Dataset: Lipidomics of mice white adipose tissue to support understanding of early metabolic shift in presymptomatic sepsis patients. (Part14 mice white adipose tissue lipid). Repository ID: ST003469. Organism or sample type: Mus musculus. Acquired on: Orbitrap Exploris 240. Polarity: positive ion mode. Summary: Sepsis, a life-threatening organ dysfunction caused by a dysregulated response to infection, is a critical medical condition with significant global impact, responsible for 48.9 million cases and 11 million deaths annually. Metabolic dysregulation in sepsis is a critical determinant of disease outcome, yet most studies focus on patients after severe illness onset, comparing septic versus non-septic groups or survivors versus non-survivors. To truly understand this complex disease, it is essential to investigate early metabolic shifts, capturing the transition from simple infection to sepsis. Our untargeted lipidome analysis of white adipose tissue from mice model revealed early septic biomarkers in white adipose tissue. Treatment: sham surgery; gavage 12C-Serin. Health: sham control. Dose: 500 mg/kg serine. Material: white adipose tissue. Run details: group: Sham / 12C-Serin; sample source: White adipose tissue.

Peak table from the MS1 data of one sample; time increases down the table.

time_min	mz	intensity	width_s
2.93	315.093	3.8e6	7
2.93	227.453	3.0e6	7
2.95	375.095	6.6e6	5
2.95	207.033	5.7e6	6
2.95	248.059	4.8e6	6
2.95	286.009	2.4e6	8
2.96	635.149	7.1e6	6
2.96	655.206	4.8e6	6
2.96	308.026	4.3e6	6
2.96	669.220	3.5e6	5
2.96	227.448	3.4e6	6
2.96	449.115	3.1e6	6
2.97	630.106	4.2e6	6
2.97	243.071	2.1e6	3
2.98	643.210	3.4e6	8
2.99	651.123	8.0e6	8
2.99	644.208	2.3e6	3
3.03	312.362	3.1e6	5
3.05	747.592	6.9e6	3
3.05	579.105	2.8e6	4
3.05	763.567	2.2e6	3
3.05	580.105	1.9e6	3
3.05	443.268	1.9e6	2
3.05	515.329	1.4e6	3
3.05	588.418	1.1e6	3
3.06	597.117	2.5e6	5
3.06	704.190	2.1e6	4
3.06	598.117	1.9e6	3
3.06	214.918	9.3e5	3
3.06	240.096	9.0e5	42
3.06	385.117	8.0e5	3
3.06	411.243	8.0e5	3
3.06	761.258	7.9e5	3
3.06	841.158	5.3e5	3
3.06	232.928	5.0e5	3
3.09	854.210	7.9e5	4
3.11	688.161	7.1e6	5
3.11	671.135	4.9e6	4
3.11	778.211	1.8e6	5
3.11	653.124	1.7e6	5
3.11	744.224	1.1e6	3
3.11	835.275	6.4e5	3
3.12	582.207	2.0e6	3
3.12	559.131	9.6e5	5
3.12	637.467	9.1e5	3
3.12	716.191	8.0e5	3
3.12	717.194	7.4e5	3
3.12	834.275	6.5e5	3
3.13	820.221	1.3e6	4
3.13	792.191	1.1e6	3
3.13	642.174	9.0e5	8
3.13	560.132	5.7e5	3
3.14	764.159	5.9e6	4
3.14	730.122	9.5e5	3
3.14	994.489	7.1e5	3
3.15	401.342	1.0e6	3
3.15	729.122	9.9e5	4
3.16	853.538	7.8e5	4
3.16	745.490	7.1e5	3
3.16	502.410	7.1e5	5
3.16	370.368	5.2e5	3
3.17	557.443	8.1e6	3
3.17	443.268	4.0e6	6
3.17	763.566	3.6e6	5
3.17	746.595	3.4e6	5
3.17	736.597	3.3e6	3
3.17	741.641	2.8e6	5
3.17	791.548	2.6e6	3
3.17	770.535	2.4e6	4
3.17	840.158	2.3e6	4
3.17	818.566	1.9e6	3
3.17	741.581	1.3e6	4
3.17	785.598	8.5e5	4
3.17	762.569	8.0e5	5
3.17	507.365	8.0e5	6
3.17	427.290	6.1e5	5
3.18	739.606	7.1e6	3
3.18	769.574	3.0e6	5
3.18	359.316	2.8e6	4
3.18	341.305	2.4e6	4
3.18	397.271	1.7e6	3
3.18	1121.866	9.9e5	3
3.18	1037.826	6.0e5	3
3.19	357.049	1.5e6	5
3.19	448.099	1.2e6	5
3.19	449.096	9.4e5	3
3.19	371.240	9.2e5	6
3.19	694.483	6.7e5	4
3.19	655.101	6.3e5	3
3.20	373.081	1.6e6	8
3.20	706.170	1.5e6	3
3.20	695.096	6.9e5	5
3.20	283.030	5.2e5	4
3.22	597.116	4.2e6	4
3.22	659.227	1.1e6	2
3.22	511.256	8.7e5	7
3.22	718.172	8.0e5	3
3.22	336.326	6.9e5	2
3.22	533.381	6.7e5	5
3.22	770.668	6.5e5	3
